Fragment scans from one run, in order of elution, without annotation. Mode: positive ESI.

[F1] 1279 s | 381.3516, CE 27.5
strong (>30%): 381.3545
medium (5-30%): 68.9085 81.0696 91.9488 91.9537 95.0858 97.1012 109.1019 147.1174 159.1163

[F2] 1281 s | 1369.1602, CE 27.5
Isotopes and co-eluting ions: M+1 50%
strong (>30%): 327.2300 695.5761 696.5792
medium (5-30%): 328.2340
weak (<5%): 147.0844 147.1173 149.1335 161.1337 369.3519 370.3546

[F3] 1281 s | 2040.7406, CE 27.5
strong (>30%): 327.2302 695.5764
medium (5-30%): 696.5796
weak (<5%): 327.2702 328.2328 369.3531 370.3553 769.4210

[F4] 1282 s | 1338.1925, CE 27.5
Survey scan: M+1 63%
strong (>30%): 369.3519 370.3567
medium (5-30%): 147.1174 357.1991 537.1840 858.0280 962.8021

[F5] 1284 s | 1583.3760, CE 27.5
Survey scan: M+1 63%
strong (>30%): 884.7861 909.7906 910.7952
medium (5-30%): 578.5250 599.5034 605.5564 608.7228 627.5353 883.7670 1216.1166

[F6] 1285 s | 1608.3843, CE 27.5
strong (>30%): 909.7956 935.8070
medium (5-30%): 305.2277 365.3409 420.3987 442.1197 549.6658 585.1053 627.5348 1220.6110

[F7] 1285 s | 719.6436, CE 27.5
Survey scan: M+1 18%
strong (>30%): 91.9525 351.2293 370.3546
medium (5-30%): 474.1611

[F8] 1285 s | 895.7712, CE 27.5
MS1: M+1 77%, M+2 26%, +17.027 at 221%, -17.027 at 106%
strong (>30%): 91.9497 91.9554 895.7692
medium (5-30%): 92.0915 92.9569 122.9851 375.7177 435.9192 519.5488 663.9304

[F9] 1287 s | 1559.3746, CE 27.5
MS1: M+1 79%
strong (>30%): 909.7892 910.7927
medium (5-30%): 170.7810 179.5995 234.7578 260.0483 279.1586 371.2736 1366.0339

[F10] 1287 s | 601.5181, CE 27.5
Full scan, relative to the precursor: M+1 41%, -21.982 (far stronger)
strong (>30%): 81.0702 91.9495 95.0858 109.1017 121.1015 496.9488 577.6934 601.5222

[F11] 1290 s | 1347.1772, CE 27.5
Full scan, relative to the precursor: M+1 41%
strong (>30%): 329.2462 697.5902 698.5967
medium (5-30%): 303.2311 330.2490 369.3575 410.9468 671.5726 672.5717 924.5413

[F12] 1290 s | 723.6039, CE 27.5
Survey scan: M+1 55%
strong (>30%): 327.2304 723.6073
medium (5-30%): 91.9479 91.9530 326.9955 397.3834 495.2700 504.2582 551.3267 607.3900

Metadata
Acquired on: Thermo Q Exactive Orbitrap
Study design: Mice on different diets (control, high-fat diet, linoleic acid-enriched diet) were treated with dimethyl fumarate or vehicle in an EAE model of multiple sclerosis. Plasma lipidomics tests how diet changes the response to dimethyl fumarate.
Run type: pooled QC
Sample: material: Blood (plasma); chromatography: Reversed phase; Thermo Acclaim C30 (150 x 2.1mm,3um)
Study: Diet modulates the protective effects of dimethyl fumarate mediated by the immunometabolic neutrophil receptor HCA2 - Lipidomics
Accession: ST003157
